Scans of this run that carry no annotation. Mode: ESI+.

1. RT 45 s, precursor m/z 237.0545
>60%: 237.0543. 25-60%: 185.0822. 5-25%: 109.0657, 130.0607, 186.0860, 193.1262, 220.0499, 221.0614, 222.0539. <5%: 147.0694.

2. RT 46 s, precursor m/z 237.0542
>60%: 185.0827, 237.0545. 25-60%: 220.0477. 5-25%: 83.0867, 157.0595, 219.1007, 221.0095, 221.0531, 222.0507, 223.1631.

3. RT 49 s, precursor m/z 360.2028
>60%: 360.2049. 25-60%: 260.1131. 5-25%: 200.0662, 207.0448, 220.0853, 223.0652, 243.9884, 265.0061, 272.0733, 353.0808.

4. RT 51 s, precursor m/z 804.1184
>60%: 183.0980. 5-25%: 181.0839, 184.1029, 293.1685, 313.1078, 447.1200, 460.9456, 482.8813, 644.0163, 784.0782.

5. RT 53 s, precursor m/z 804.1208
>60%: 183.0972. 5-25%: 311.9642, 358.9936, 424.4984, 455.0069, 494.5121, 500.7640, 599.8950, 644.0029, 757.9324.

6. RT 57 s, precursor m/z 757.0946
>60%: 644.0121. 5-25%: 136.0705, 154.0842, 334.8836, 482.9905, 582.8356, 619.8973, 624.4755, 645.0178, 731.9363.

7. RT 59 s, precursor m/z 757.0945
>60%: 644.0129. 5-25%: 137.0817, 165.9439, 252.0139, 306.9362, 329.9586, 352.9522, 449.0077, 622.0285, 645.0156.

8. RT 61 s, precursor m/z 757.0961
>60%: 644.0073. 5-25%: 291.7314, 316.0058, 387.0438, 394.0172, 394.4508, 412.0702, 496.4474, 645.0175, 645.0737.

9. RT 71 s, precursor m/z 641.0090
>60%: 147.9703, 187.0419, 221.0057, 227.0927, 268.0044, 272.0318, 274.0259, 342.9742, 506.5414, 540.4597.

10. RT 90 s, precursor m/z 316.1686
>60%: 159.0635, 216.1238. 25-60%: 176.0951. 5-25%: 85.1032, 102.0930, 149.0589, 217.1428, 219.0493, 235.1563, 251.0488.

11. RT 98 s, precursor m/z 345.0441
>60%: 265.0861. 5-25%: 185.0698, 201.1121, 218.8943, 218.9302, 230.1210, 250.0559, 266.0875, 267.0858, 311.2192.

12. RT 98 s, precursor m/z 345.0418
>60%: 265.0852. 25-60%: 345.0432. 5-25%: 114.9538, 146.0638, 163.0730, 188.1048, 204.1259, 254.0647, 266.0907, 267.0771.

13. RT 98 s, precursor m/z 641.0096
>60%: 602.0222, 641.0180. 25-60%: 261.0322, 287.0793, 291.9951, 319.0017, 365.0037, 525.9554, 600.6983, 622.0345.

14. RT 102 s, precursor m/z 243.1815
>60%: 243.1827. 25-60%: 102.0928. 5-25%: 115.9707, 123.1173, 138.0212, 163.9777, 175.0221, 187.0960, 193.1430, 219.0138.

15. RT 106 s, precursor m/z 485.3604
>60%: 485.3589. 5-25%: 102.0916, 195.0318, 197.1245, 211.0976, 301.7920, 341.0878, 356.1886, 400.2920, 461.9798.

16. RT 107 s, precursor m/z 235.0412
>60%: 235.0373. 5-25%: 131.0356, 134.0722, 145.0146, 147.0004, 149.0591, 193.1386, 200.0676, 214.1286, 215.1464.

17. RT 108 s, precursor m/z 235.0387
>60%: 235.0386. 25-60%: 200.0691. 5-25%: 142.0586, 152.0515, 160.0433, 172.0663, 202.7795, 217.1057, 218.0048, 229.0215.

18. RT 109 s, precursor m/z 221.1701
>60%: 221.1705. 5-25%: 102.0925, 106.0255, 123.1116, 161.0118, 161.0890, 171.9695, 174.0185, 177.9484, 185.1187.

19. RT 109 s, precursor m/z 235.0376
>60%: 235.0390. 25-60%: 200.0670. 5-25%: 95.0827, 145.0222, 150.0196, 156.0337, 212.9659, 218.0131, 227.1442. <5%: 172.0711.

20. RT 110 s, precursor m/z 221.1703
>60%: 221.1691. 5-25%: 102.0900, 107.0661, 123.1152, 138.0561, 171.1271, 174.9955. <5%: 185.1088, 203.0384, 215.0172.

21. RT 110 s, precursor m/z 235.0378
>60%: 235.0376. 25-60%: 200.0694. 5-25%: 146.0178, 156.9765, 164.0007, 165.1056, 171.0681, 198.9221, 209.0701, 219.0115.

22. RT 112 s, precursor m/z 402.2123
>60%: 402.2116. 25-60%: 202.1080. 5-25%: 123.1158, 145.0510. <5%: 203.1062, 228.1222.

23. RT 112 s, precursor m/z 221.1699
>60%: 221.1701. 5-25%: 102.0928, 185.0835. <5%: 79.0556, 105.0584, 115.0055, 119.0827, 124.1184, 174.9912, 212.0863.

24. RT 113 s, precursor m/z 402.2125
>60%: 402.2112. 25-60%: 202.1079. 5-25%: 123.1175, 145.0481. <5%: 81.0682, 124.1191, 162.0764, 203.1186, 228.1245.

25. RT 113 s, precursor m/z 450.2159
>60%: 450.2144. 25-60%: 293.0705. 5-25%: 137.0642, 156.0119, 208.9728, 247.9320, 287.9852, 294.0711, 310.0907, 350.1270.

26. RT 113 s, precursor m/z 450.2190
>60%: 293.0679, 450.2204. 25-60%: 350.1315. 5-25%: 138.0647, 223.0331, 236.9665, 251.0766, 308.1555, 310.0859, 338.9884.

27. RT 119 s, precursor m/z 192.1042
>60%: 192.1030. 5-25%: 123.0165, 146.0678, 150.0912, 160.0494, 165.0152, 174.0957, 181.0705. <5%: 84.9638, 115.0574.

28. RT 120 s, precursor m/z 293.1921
>60%: 143.0948, 193.1394, 293.1932. 25-60%: 123.1176, 202.1052. 5-25%: 145.0531, 165.1066, 204.1120, 243.1454, 245.1528.

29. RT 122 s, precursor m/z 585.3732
>60%: 585.3744. 5-25%: 184.1665, 202.1093, 284.1884, 325.2408, 445.2494, 558.0153. <5%: 395.0017, 400.9625, 485.3643.

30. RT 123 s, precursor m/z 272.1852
>60%: 272.1848. 5-25%: 81.0676, 124.1153, 156.1423, 172.1149, 181.1263, 227.0921, 227.9877, 247.0006, 270.2504.

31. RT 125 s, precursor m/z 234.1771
>60%: 193.1413. 5-25%: 80.9501, 123.1182, 144.9851, 171.0675, 173.0940, 176.1274, 202.1181, 212.0616.

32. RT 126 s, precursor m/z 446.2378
>60%: 446.2421. 25-60%: 246.1315. 5-25%: 98.9795, 202.1074, 229.9256, 234.0646, 255.2771, 284.1655, 346.1120, 367.0245.

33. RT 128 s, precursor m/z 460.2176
>60%: 460.2176. 5-25%: 202.1079, 203.0527, 260.1147. <5%: 123.1139, 152.0375, 162.0722, 256.0831, 261.1242, 437.8344.

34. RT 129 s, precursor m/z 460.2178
>60%: 460.2198. 5-25%: 123.1156, 162.0781, 202.1055, 260.1130. <5%: 203.0406, 203.1171, 228.1250, 261.1132, 444.2264.

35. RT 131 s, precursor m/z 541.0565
>60%: 271.0318. 25-60%: 156.0115. 5-25%: 272.0352, 273.0307. <5%: 157.0130.

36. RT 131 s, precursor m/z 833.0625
>60%: 293.0135. 5-25%: 156.0116, 271.0312, 294.0150, 295.0120, 563.0388. <5%: 578.9979, 597.0128.

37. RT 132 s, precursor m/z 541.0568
>60%: 271.0319. 25-60%: 156.0107. 5-25%: 272.0352, 273.0298.

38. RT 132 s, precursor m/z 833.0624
>60%: 293.0137. 5-25%: 271.0318, 294.0151, 295.0097, 563.0379. <5%: 156.0104.

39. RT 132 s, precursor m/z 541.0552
>60%: 271.0317. 25-60%: 156.0114. 5-25%: 272.0362, 273.0279.

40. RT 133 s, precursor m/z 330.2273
>60%: 330.2310. 25-60%: 130.1220. 5-25%: 123.1184, 149.0618, 175.0806, 213.8760, 269.0173, 283.0176, 296.0811, 300.0118.

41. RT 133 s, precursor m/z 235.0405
>60%: 81.0697, 168.1403, 170.0751, 186.9390. 25-60%: 155.9976, 193.1433, 195.0388, 201.9186, 204.0312, 218.0118.

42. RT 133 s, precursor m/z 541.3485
>60%: 271.0316. 25-60%: 156.0122, 541.3465. 5-25%: 145.0503, 195.9667, 202.1116, 272.0345, 284.1804, 328.7069, 465.5035.

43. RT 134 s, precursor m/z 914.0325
>60%: 293.0129. 5-25%: 294.0110, 295.1956, 296.0134, 314.9965, 317.3147, 509.3251, 620.7526, 644.0077, 832.8695.

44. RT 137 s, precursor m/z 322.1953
>60%: 193.1410, 322.1950. 5-25%: 102.0911, 123.1174, 202.1109, 203.0502, 243.0300, 260.1184, 261.1184, 263.1256.

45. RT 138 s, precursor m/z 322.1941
>60%: 322.1945. 25-60%: 193.1398. 5-25%: 81.0701, 102.0924, 123.1181, 202.1093, 203.0607, 260.1081, 302.1953. <5%: 77.0273.

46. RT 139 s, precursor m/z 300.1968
>60%: 171.1255, 193.1389, 300.1985. 25-60%: 145.0484, 250.1525. 5-25%: 123.1183, 124.0422, 143.0956, 202.1136, 216.1246.

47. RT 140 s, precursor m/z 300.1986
>60%: 300.1946. 25-60%: 143.0952, 171.1263, 193.1395, 216.1211, 250.1537. 5-25%: 123.1178, 145.0544, 172.0089, 202.1072.

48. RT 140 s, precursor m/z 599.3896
>60%: 599.3899. 5-25%: 162.0788, 184.1714, 216.1254, 280.0310, 295.0163, 298.1972, 423.0165, 429.6628, 534.1262.

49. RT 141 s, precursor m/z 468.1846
>60%: 170.1559, 468.1823. 25-60%: 184.1737, 311.0353, 368.0945. 5-25%: 156.0340, 237.9474, 249.0629, 289.2660, 381.4594.

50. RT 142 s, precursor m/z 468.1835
>60%: 170.1552, 468.1830. 25-60%: 184.1682. 5-25%: 152.1433, 156.0120, 171.1517, 175.0366, 311.0331, 313.0365, 368.0905.

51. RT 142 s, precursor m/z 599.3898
>60%: 599.3892. 25-60%: 216.1252. 5-25%: 184.1684, 202.1073, 298.1990, 334.8732, 353.1989, 385.2772, 425.0197, 500.3090.

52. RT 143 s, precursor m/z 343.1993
>60%: 343.1991. 25-60%: 202.1066, 243.1461. 5-25%: 123.1166, 145.0495, 256.1532. <5%: 143.0961, 162.0780, 228.1218, 244.1484.

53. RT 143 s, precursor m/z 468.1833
>60%: 170.1545, 468.1846. 5-25%: 156.0283, 184.1687, 240.0049, 311.0352, 312.0454, 314.1570, 337.0786, 428.9529.

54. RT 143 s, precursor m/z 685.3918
>60%: 202.1089, 685.3878. 5-25%: 211.1283, 247.9397, 284.1821, 485.2917, 552.8348, 585.3740, 622.0261, 627.4787.

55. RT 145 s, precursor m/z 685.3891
>60%: 202.1069, 685.3878. 5-25%: 134.9973, 228.1236, 402.2058, 436.9368, 461.9886, 531.0102, 621.2454, 640.0031.

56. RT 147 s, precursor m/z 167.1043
>60%: 167.1051. 25-60%: 84.9608. 5-25%: 124.0479, 125.9900, 132.0322, 149.0903, 155.0657.

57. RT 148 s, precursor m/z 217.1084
>60%: 173.0807, 217.1100. 25-60%: 111.0422, 155.0688. 5-25%: 89.0576, 98.9696, 100.9902, 124.0482, 165.0999, 174.9937.

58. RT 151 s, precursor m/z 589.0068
>60%: 307.0023. 5-25%: 156.0098, 285.0223, 287.0177, 308.0086, 308.9988, 340.9744, 358.9903.

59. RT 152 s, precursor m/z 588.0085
>60%: 307.0020. 5-25%: 156.0090, 285.0211, 287.0166, 308.0035, 309.0021, 340.9766, 358.9855. <5%: 322.9667.

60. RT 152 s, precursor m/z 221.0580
>60%: 186.0906, 221.0607. 25-60%: 185.0792. 5-25%: 157.0195, 160.0999, 187.0901. <5%: 156.0651.

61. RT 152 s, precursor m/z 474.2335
>60%: 216.1224, 474.2336. 5-25%: 123.1158, 124.1173, 159.0650, 217.1201, 260.1126, 261.1119. <5%: 340.9711, 472.4990.

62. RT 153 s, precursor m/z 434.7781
>60%: 434.7799. 5-25%: 84.0794, 102.0935, 148.0482, 170.0430, 202.1126, 234.1787, 284.1979, 285.0179, 433.1642.

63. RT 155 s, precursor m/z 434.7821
>60%: 434.7818. 5-25%: 202.1047, 221.0510, 223.0630, 229.0183, 258.9224, 385.3055, 391.2772, 432.2271, 433.2576.

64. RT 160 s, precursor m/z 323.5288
>60%: 202.1105, 243.1458. 25-60%: 145.0495, 256.8246, 257.1627. 5-25%: 81.0706, 123.1170, 143.0938, 184.0670, 215.1483.

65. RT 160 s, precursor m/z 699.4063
>60%: 699.4046. 5-25%: 129.1149, 166.1610, 202.1077, 216.1260, 285.1794, 299.2102, 500.9998, 523.1478, 644.0220.

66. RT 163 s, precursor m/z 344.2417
>60%: 344.2409. 25-60%: 130.1217. 5-25%: 84.0792, 123.1141, 190.1204, 202.1062, 243.1430, 289.1017. <5%: 121.1000, 242.0051.

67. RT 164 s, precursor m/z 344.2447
>60%: 344.2456. 25-60%: 130.1229. 5-25%: 123.1189, 235.0466. <5%: 115.0349, 145.0484, 156.1008, 191.0521, 212.2008, 258.0849.

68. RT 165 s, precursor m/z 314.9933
>60%: 237.0305. 25-60%: 235.0387, 314.9931. 5-25%: 133.0600, 149.0598, 169.0645, 174.0148, 219.8375, 239.0289, 259.1114.

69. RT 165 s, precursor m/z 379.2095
>60%: 379.2116. 25-60%: 250.1546, 272.1485. 5-25%: 123.1182, 143.0946, 202.1047, 216.1299, 245.1464, 260.1124. <5%: 176.0872.

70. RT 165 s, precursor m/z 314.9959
>60%: 237.0300. 25-60%: 235.0389, 239.0229, 314.9922. 5-25%: 99.0423, 109.0664, 204.0297, 205.0381, 227.0591, 238.0365.

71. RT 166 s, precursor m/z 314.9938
>60%: 237.0303. 25-60%: 235.0353, 314.9962. 5-25%: 83.0474, 122.9817, 149.0634, 180.0001, 238.0374, 244.9722, 279.9966.

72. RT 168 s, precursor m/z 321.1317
>60%: 321.1325. 25-60%: 202.1087. 5-25%: 102.0894, 123.1159, 145.0484, 228.1257, 243.1470, 256.8243, 284.1854, 302.3723.

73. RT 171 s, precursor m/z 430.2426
>60%: 430.2435. 25-60%: 216.1219. 5-25%: 159.0638. <5%: 115.0374, 123.1147, 133.0501, 176.0878, 217.1257.

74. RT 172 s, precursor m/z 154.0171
>60%: 154.0170. 5-25%: 97.0294, 101.0275, 116.0321, 119.0165, 126.0135, 131.0001, 131.0287, 131.0538, 143.0056.

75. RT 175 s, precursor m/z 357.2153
>60%: 250.1561, 357.2192. 25-60%: 123.1142, 216.1222. 5-25%: 143.0913, 202.1104, 263.1641, 319.1074, 355.1694, 355.2874.

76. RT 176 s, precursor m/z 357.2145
>60%: 250.1565, 357.2133. 25-60%: 143.0933. 5-25%: 123.1128, 159.0628, 202.1095, 203.1086, 216.1208, 256.1551, 355.2858.

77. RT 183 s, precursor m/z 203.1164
>60%: 203.1145. 25-60%: 98.9720, 143.0715, 154.0577, 160.9562, 176.1445, 178.1186, 193.0394, 196.1301, 198.1382.

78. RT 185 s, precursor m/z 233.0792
>60%: 233.0772. 5-25%: 93.0694, 118.9863, 138.0442, 160.0075, 174.9960, 200.0236, 205.0303, 230.1860.

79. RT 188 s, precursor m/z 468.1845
>60%: 468.1844. 25-60%: 156.0334, 311.0416. 5-25%: 156.0105, 157.0141, 158.0292, 213.0906, 312.0380, 313.0286, 368.0966.

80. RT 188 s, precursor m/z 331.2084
>60%: 331.2082. 5-25%: 109.0916, 123.1154, 142.9995, 144.0749, 159.0447, 211.0247, 257.1664, 261.8287, 329.1892.

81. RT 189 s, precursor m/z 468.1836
>60%: 468.1823. 25-60%: 311.0345. 5-25%: 156.0113, 156.0324, 312.0431, 313.0316. <5%: 99.9954, 158.0283, 235.0045, 330.0639.

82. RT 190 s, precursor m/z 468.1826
>60%: 468.1836. 25-60%: 311.0375. 5-25%: 156.0126, 156.0294, 158.0279, 313.0369. <5%: 130.0509, 235.0040, 312.0380, 368.0990.

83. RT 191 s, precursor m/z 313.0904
>60%: 313.0874. 5-25%: 123.1190, 131.0018, 159.0608, 199.1336, 202.1048, 255.9878, 257.9411, 261.0636, 266.0956.

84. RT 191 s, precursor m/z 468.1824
>60%: 468.1826. 25-60%: 156.0340, 311.0348. 5-25%: 102.0902, 123.1160, 158.0263, 235.0055, 313.0176, 344.1375, 365.0126.

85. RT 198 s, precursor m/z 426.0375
>60%: 311.0161, 426.0360. 25-60%: 156.0079. 5-25%: 108.0442, 116.0264, 143.0984, 182.0842, 202.1086, 313.0064, 329.0292.

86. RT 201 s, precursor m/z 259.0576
>60%: 259.0596. 5-25%: 143.0996, 166.0500, 191.0226, 210.1005, 217.0403, 222.0443, 236.0011, 239.0429, 245.0238.

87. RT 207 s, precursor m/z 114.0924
>60%: 114.0908. 5-25%: 79.0535, 90.9472, 97.0633, 108.9593.

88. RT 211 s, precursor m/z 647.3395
>60%: 644.0132. 25-60%: 645.0131. 5-25%: 162.0809, 216.1277, 241.9811, 301.0187, 321.0152, 447.0987, 622.0212, 643.9589.

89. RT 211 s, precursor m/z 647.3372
>60%: 644.0081. 25-60%: 647.3375. 5-25%: 202.1049, 370.0309, 467.0444, 533.5446, 609.1850, 644.9709, 645.0150, 645.3220.

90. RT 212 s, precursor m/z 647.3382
>60%: 644.0123, 647.3377. 25-60%: 216.1239, 645.0120. 5-25%: 81.0713, 217.1300, 386.2186, 433.2137, 643.9511, 645.2927.

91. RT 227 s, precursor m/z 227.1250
>60%: 227.1261. 5-25%: 95.0854, 120.0165, 145.0234, 155.0579, 185.1016, 204.9571, 209.1537, 217.1193, 225.0578.

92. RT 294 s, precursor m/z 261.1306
>60%: 261.1296. 5-25%: 84.0534, 89.0605, 164.1189, 170.9946, 195.0879, 196.9653, 205.9968, 218.0850, 237.9806.

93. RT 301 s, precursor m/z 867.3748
>60%: 453.1676. 25-60%: 437.1905, 454.1785. 5-25%: 438.2008, 455.1730. <5%: 439.2202, 453.1099, 456.1693.

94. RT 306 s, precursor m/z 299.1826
>60%: 299.1843. 5-25%: 96.0867, 169.1251, 182.0231, 197.0116, 197.1826, 206.0121, 240.9548, 253.1759, 297.2086.

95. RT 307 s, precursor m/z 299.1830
>60%: 299.1816. 5-25%: 200.9173, 253.1786, 268.0520, 275.1180. <5%: 145.0272, 151.0576, 182.0264, 235.9925, 276.0136.

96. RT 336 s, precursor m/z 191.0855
>60%: 191.0842. 5-25%: 165.0709, 177.0154, 189.0667. <5%: 100.9924, 150.9305.

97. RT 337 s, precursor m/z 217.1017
>60%: 146.9964, 183.0167. 25-60%: 84.0905, 114.9871, 136.9282, 176.0689, 182.9025, 191.0599, 193.0054, 201.1305.

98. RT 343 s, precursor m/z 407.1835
>60%: 407.1850. 5-25%: 133.0858, 139.0389, 225.0307, 280.9861, 298.0822, 304.9989, 317.0811, 357.2056, 405.2419.

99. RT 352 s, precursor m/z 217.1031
>60%: 217.1048. 5-25%: 114.0994, 133.9260, 146.0921, 165.0068, 171.0305, 173.1019, 199.1282, 200.1182, 215.0315.

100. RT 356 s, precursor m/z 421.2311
>60%: 419.1850, 421.2373. 5-25%: 113.0714, 144.0754, 158.9980, 223.0217, 321.1323, 382.0093, 396.9930, 419.2321.

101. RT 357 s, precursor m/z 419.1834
>60%: 419.1890. 5-25%: 98.9868, 152.0551, 164.1958, 216.0088, 270.9580, 274.9483, 318.2013, 321.1426, 361.2020.

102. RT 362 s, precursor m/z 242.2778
>60%: 85.1013. 25-60%: 119.0743, 125.0951, 145.0625, 155.1375, 187.0932, 195.1159, 197.0489.

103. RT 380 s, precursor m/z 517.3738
>60%: 517.3733. 5-25%: 155.1007, 210.1171, 248.0677, 261.0420, 359.2868, 366.8598, 435.1465, 452.9840. <5%: 322.0378.

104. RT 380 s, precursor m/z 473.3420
>60%: 473.3481. 5-25%: 193.0121, 221.0819, 239.0631, 258.9659, 302.8868, 303.0773, 403.0202, 424.8619, 470.4099.

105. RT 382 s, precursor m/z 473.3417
>60%: 473.3483. 5-25%: 241.2499, 263.0897, 285.0999, 369.2694, 393.1629, 397.0590, 435.9885, 439.0309, 471.3627.

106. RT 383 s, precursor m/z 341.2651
>60%: 341.2657. 5-25%: 77.0021, 121.0369, 159.9827, 163.0872, 187.0305, 307.0616, 314.0463, 339.1617, 339.2500.

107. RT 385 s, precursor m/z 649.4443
>60%: 649.4536. 5-25%: 100.0445, 130.9969, 135.0021, 231.0206, 290.9259, 352.7979, 364.9185, 491.0309, 616.5154.

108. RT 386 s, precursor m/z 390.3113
>60%: 390.3091. 5-25%: 79.0632, 219.9625, 272.0570. <5%: 134.9940, 135.0175, 258.9192, 326.1016, 356.9942, 372.0201.

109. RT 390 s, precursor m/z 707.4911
>60%: 707.4871. 5-25%: 139.0693, 184.0777, 350.1333, 378.0965, 390.3143, 554.3376, 644.0074, 645.0112, 689.2241.

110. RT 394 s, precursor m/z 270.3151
>60%: 270.3181. 5-25%: 93.0714, 118.0851, 192.0126, 213.0872, 219.0648, 228.9128, 251.1692, 252.1219.

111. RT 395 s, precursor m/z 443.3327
>60%: 443.3371. 25-60%: 310.3106. 5-25%: 83.0494, 97.0631, 176.8767, 244.9276, 328.1110, 359.1663, 422.8268, 432.0186.

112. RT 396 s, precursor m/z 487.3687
>60%: 134.9488, 159.0658, 162.0694, 311.0657. 25-60%: 89.0536, 171.0450, 292.9808, 298.8908, 331.1382, 404.0603.

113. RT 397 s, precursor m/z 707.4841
>60%: 80.9438, 187.0091, 256.1394, 307.0040, 313.2528, 344.9309, 446.3417, 535.6013, 558.1063, 643.9055.

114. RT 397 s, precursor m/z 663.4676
>60%: 663.4684. 5-25%: 327.2642, 359.9936, 365.1382, 509.9713, 536.8356, 602.0651, 647.3924, 647.8142, 661.1347.

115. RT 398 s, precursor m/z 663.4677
>60%: 663.4682. 5-25%: 418.3284, 527.0993, 533.1801, 536.8692, 575.9070, 603.2133, 619.0657, 661.1693. <5%: 153.0907.

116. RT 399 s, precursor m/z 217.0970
>60%: 173.0990, 174.9658, 181.1192, 189.1308. 25-60%: 133.9689, 209.0331.

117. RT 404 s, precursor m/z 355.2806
>60%: 355.2834. 5-25%: 97.1006, 147.0830, 209.0831, 211.1852, 234.8665, 335.2701. <5%: 103.0576, 187.0681, 232.0757.

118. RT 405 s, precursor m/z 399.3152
>60%: 115.9595. 25-60%: 81.0694, 123.1175, 131.9752, 269.0779, 316.9831, 359.3473, 366.9943, 378.0020, 397.3509.

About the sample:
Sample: blank or medium control
